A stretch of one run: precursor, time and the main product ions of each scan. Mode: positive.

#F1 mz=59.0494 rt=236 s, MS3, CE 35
- Top (>50%): 50.281

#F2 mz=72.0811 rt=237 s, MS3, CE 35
- Top (>50%): 72.081
- High (20-50%): 57.058	70.065
- Mid (5-20%): 55.055	56.050

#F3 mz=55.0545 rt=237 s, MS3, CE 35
- Top (>50%): 50.106	51.841

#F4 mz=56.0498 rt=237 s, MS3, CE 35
- Top (>50%): 56.050
- High (20-50%): 50.522	52.687	54.548

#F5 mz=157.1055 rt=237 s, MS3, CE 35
- Top (>50%): 106.184	113.000	148.177

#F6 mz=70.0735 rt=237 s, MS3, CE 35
- Top (>50%): 50.482	50.629	53.866	57.276	57.764	58.557	62.487	65.718	67.849	68.321

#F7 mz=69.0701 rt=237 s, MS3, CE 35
- Top (>50%): 50.488	50.813	51.014	51.887	52.955	54.302	55.550	59.950	66.476	67.168

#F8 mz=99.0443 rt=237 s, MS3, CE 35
- Top (>50%): 53.039	66.788	67.344

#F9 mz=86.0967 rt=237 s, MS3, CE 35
- Top (>50%): 86.097
- High (20-50%): 62.953	78.875

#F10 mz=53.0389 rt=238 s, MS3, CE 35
- Top (>50%): 50.690

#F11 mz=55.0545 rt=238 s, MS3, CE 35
- Top (>50%): 50.885	52.692	52.698

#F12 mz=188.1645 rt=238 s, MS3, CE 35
- Top (>50%): 148.187	178.271	181.795
- High (20-50%): 58.403	85.695	89.062

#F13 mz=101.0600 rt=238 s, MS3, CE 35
- Top (>50%): 55.055	56.050
- High (20-50%): 59.910

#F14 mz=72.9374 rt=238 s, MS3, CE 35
- Top (>50%): 72.938
- High (20-50%): 55.935
- Mid (5-20%): 57.664	68.914

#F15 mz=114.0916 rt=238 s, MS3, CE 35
- Top (>50%): 114.092
- High (20-50%): 55.530	63.858

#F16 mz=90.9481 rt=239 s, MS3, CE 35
- Top (>50%): 64.660	72.937	83.776

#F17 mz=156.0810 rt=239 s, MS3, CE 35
- Top (>50%): 129.070	156.081
- Mid (5-20%): 128.062
- Low (<5%): 62.159	148.185

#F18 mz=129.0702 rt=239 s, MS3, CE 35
- Top (>50%): 129.070
- Mid (5-20%): 103.054	112.303	117.165

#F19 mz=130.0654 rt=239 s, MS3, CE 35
- Top (>50%): 128.062	130.065

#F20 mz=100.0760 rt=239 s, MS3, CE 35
- Top (>50%): 100.076
- High (20-50%): 56.050
- Mid (5-20%): 50.147	55.055	82.065

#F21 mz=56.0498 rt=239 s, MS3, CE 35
- Top (>50%): 56.050
- Mid (5-20%): 50.381	50.845	53.086

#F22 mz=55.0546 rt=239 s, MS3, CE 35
- Top (>50%): 50.649

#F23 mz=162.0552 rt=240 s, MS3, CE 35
- Top (>50%): 162.055
- High (20-50%): 116.050	134.060	144.044
- Low (<5%): 89.039	106.065	107.050	118.993	148.177

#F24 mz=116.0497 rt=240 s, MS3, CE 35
- Top (>50%): 89.039	116.050
- Mid (5-20%): 58.213	63.023	65.313	78.890

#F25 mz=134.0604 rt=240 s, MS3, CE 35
- Top (>50%): 134.060
- High (20-50%): 116.050

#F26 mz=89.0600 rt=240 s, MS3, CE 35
- Top (>50%): 52.034	52.617	54.185	55.628	56.694	57.322	60.901	61.853	67.666	79.042

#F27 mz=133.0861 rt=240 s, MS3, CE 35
- Top (>50%): 52.072	58.990	71.036	94.653	104.791	107.871	108.358	110.460	113.325	128.415

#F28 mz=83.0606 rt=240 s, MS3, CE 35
- Top (>50%): 50.031	51.669

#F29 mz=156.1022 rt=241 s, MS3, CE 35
- Top (>50%): 56.472	69.070	72.716	129.134	138.248	148.176

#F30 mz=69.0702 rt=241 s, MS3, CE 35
- Top (>50%): 51.023	65.039
- High (20-50%): 53.039	61.190	66.657

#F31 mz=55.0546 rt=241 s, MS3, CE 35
- Top (>50%): 51.023
- High (20-50%): 53.039

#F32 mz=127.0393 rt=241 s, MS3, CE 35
- Top (>50%): 127.039
- Mid (5-20%): 53.039	109.029

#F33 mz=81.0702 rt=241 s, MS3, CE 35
- Top (>50%): 53.039	79.055	81.070

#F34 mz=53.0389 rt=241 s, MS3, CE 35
- Top (>50%): 51.023
- High (20-50%): 53.039

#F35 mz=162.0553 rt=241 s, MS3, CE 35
- Top (>50%): 162.056
- High (20-50%): 64.320	84.405	148.176

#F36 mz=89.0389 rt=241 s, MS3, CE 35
- Top (>50%): 63.023	89.039
- Mid (5-20%): 52.857

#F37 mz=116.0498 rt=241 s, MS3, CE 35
- Top (>50%): 89.039	116.050
- Mid (5-20%): 54.247	54.411	63.024	70.065

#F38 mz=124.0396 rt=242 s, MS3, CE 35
- Top (>50%): 80.050	124.039
- High (20-50%): 78.034
- Mid (5-20%): 53.039	96.045
- Low (<5%): 51.322

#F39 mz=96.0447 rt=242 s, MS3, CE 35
- Top (>50%): 96.044
- Mid (5-20%): 68.050	78.034
- Low (<5%): 55.628

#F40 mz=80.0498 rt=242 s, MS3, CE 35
- Top (>50%): 80.050
- Mid (5-20%): 53.039

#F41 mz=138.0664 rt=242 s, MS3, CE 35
- Top (>50%): 56.050	69.045	83.061	110.072
- High (20-50%): 129.833	138.066

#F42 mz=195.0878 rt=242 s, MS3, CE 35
- Top (>50%): 138.066	148.178	178.293
- High (20-50%): 52.438	85.655	135.183	138.260	140.865	147.948

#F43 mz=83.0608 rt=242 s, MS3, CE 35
- Top (>50%): 53.181	73.969

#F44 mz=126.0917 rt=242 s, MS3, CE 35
- Top (>50%): 98.097
- High (20-50%): 55.054	58.065	68.956	75.358	95.240

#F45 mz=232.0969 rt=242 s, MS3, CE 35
- Top (>50%): 178.292	232.099
- High (20-50%): 148.165	148.190	190.335

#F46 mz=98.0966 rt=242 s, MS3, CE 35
- Top (>50%): 77.404	96.353	98.097

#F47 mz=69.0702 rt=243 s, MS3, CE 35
- Top (>50%): 50.025	50.692	53.715	56.095	56.298	56.728	57.170	58.297	63.047	63.855

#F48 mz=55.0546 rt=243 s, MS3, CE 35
- Top (>50%): 51.513

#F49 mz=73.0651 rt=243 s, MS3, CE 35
- Top (>50%): 55.055
- High (20-50%): 53.413	54.143	56.325	58.409	60.529	61.497	62.958	66.469	70.061

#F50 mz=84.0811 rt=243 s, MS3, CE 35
- Top (>50%): 84.081
- High (20-50%): 56.050
- Mid (5-20%): 55.055	82.066
- Low (<5%): 53.166	67.054

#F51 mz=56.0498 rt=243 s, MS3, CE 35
- Top (>50%): 52.015

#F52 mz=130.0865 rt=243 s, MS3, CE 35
- Top (>50%): 52.481	54.527	54.681	63.088	66.247	86.796	89.097	103.209	108.747	114.189

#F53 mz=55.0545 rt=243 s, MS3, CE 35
- Top (>50%): 54.275	54.559	54.564	54.847	55.200

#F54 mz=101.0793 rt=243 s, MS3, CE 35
- Top (>50%): 50.615	85.637	87.922	101.078

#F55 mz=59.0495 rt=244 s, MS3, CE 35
- Top (>50%): 51.282	54.939

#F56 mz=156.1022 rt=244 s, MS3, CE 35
- Top (>50%): 54.996	68.968	74.593

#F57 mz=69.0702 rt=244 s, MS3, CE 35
- Top (>50%): 51.023	53.039	65.039
- High (20-50%): 55.280	63.232

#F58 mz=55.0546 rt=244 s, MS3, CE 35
- Top (>50%): 51.023
- High (20-50%): 53.039

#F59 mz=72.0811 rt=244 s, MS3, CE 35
- Top (>50%): 72.081
- High (20-50%): 57.058
- Mid (5-20%): 55.054	56.050	70.066

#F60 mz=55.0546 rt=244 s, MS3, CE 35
- Top (>50%): 51.113	52.997

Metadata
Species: Homo sapiens
Mass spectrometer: Thermo Fusion Tribrid Orbitrap
Sample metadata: extract: 80% methanol with 0.1% formic acid; material: feces; treatment: defined diet; chromatography: Reversed phase; BEH C18 column (2.1 × 100 mm, 1.7 µm particle size; )
Study: Global profiling for human feces
